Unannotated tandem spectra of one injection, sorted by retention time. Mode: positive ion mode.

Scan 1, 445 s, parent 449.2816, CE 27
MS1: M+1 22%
|Peak m/z|int|
|:---|:---|
|90.9761|394|
|329.2399|30|
|381.2946|999|

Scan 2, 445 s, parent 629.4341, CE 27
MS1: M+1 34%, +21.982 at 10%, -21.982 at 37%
|Peak m/z|int|
|:---|:---|
|89.0592|363|
|133.0853|313|
|175.1088|92|
|186.0876|84|
|195.0986|133|
|221.1139|128|
|247.1286|999|
|257.9365|93|
|263.1234|459|
|266.1309|87|
|317.2068|162|
|333.2026|94|
|335.2178|208|
|406.7996|87|
|607.5642|86|
|629.4373|692|

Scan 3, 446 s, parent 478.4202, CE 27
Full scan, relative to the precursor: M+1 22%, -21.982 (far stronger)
|Peak m/z|int|
|:---|:---|
|200.1994|840|
|228.2304|73|
|337.2710|52|
|478.4197|999|

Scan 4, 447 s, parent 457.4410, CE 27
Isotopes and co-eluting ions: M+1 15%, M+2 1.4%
|Peak m/z|int|
|:---|:---|
|88.0751|6|
|200.1994|247|
|201.2029|181|
|218.2097|10|
|219.2132|8|
|228.2304|19|
|229.2340|18|
|255.2297|14|
|256.2336|18|
|283.2609|130|
|284.2644|219|
|401.2211|5|
|457.4410|999|

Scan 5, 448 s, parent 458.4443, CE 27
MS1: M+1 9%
|Peak m/z|int|
|:---|:---|
|88.0750|6|
|143.1797|6|
|200.1994|129|
|201.2028|179|
|202.2062|61|
|219.2123|9|
|229.2337|10|
|230.2372|9|
|255.2296|7|
|256.2331|19|
|257.2349|13|
|283.2609|59|
|284.2644|143|
|285.2674|152|
|341.3060|7|
|402.2234|11|
|458.4442|999|

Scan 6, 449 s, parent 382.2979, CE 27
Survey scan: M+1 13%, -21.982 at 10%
|Peak m/z|int|
|:---|:---|
|116.0698|75|
|126.0897|20|
|126.1665|20|
|147.0712|24|
|189.8031|22|
|197.9420|21|
|205.0214|22|
|268.0432|20|
|269.8529|24|
|354.8486|21|
|382.2981|999|

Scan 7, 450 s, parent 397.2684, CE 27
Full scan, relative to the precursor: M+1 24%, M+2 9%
|Peak m/z|int|
|:---|:---|
|103.8757|468|
|106.9000|481|
|113.8899|460|
|134.8652|440|
|214.1103|433|
|222.2615|456|
|240.2580|551|
|312.2964|656|
|314.6807|566|
|328.8320|519|
|345.7573|465|
|372.6572|494|
|380.3855|999|

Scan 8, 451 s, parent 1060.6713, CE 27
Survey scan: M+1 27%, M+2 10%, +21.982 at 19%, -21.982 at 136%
|Peak m/z|int|
|:---|:---|
|87.9835|225|
|102.1189|231|
|148.8294|354|
|148.8385|580|
|148.8499|419|
|148.8615|282|
|154.1001|224|
|154.1605|225|
|255.8671|210|
|289.9727|230|
|458.1735|231|
|766.8648|276|
|790.8993|230|
|847.6912|236|
|1060.6703|999|

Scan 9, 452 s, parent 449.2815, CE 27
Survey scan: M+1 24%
|Peak m/z|int|
|:---|:---|
|90.9761|384|
|329.2405|34|
|381.2946|999|
|403.2775|21|

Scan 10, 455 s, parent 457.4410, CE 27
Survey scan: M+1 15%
|Peak m/z|int|
|:---|:---|
|88.0751|6|
|102.0908|5|
|200.1994|222|
|201.2028|161|
|218.2099|12|
|219.2131|7|
|228.2304|21|
|229.2338|21|
|255.2299|15|
|256.2331|22|
|257.2647|6|
|283.2609|127|
|284.2643|218|
|401.2213|5|
|457.4409|999|

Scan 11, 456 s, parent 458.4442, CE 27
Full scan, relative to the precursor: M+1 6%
|Peak m/z|int|
|:---|:---|
|88.0747|14|
|152.8784|11|
|186.9380|11|
|200.1994|133|
|201.2027|194|
|202.2056|48|
|229.2333|13|
|230.2372|13|
|255.2306|19|
|257.2364|21|
|283.2608|45|
|284.2643|143|
|285.2675|127|
|322.8397|13|
|432.3273|12|
|458.4442|999|

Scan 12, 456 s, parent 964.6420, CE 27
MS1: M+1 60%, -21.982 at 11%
|Peak m/z|int|
|:---|:---|
|86.0960|33|
|176.9377|24|
|184.0720|999|
|238.1621|23|
|407.1655|26|
|568.1710|30|
|794.1367|25|
|802.5943|62|

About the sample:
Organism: Helicoverpa armigera
Mass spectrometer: Thermo Fusion Tribrid Orbitrap
This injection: method: positive mode; material: whole larvae; treatment: artificial diet (control); medium: artificial diet; time: late response (48 h); chromatography: Reversed phase; ACQUITY UPLC HSS T3 (100 x 2.1mm,1.8um)
Data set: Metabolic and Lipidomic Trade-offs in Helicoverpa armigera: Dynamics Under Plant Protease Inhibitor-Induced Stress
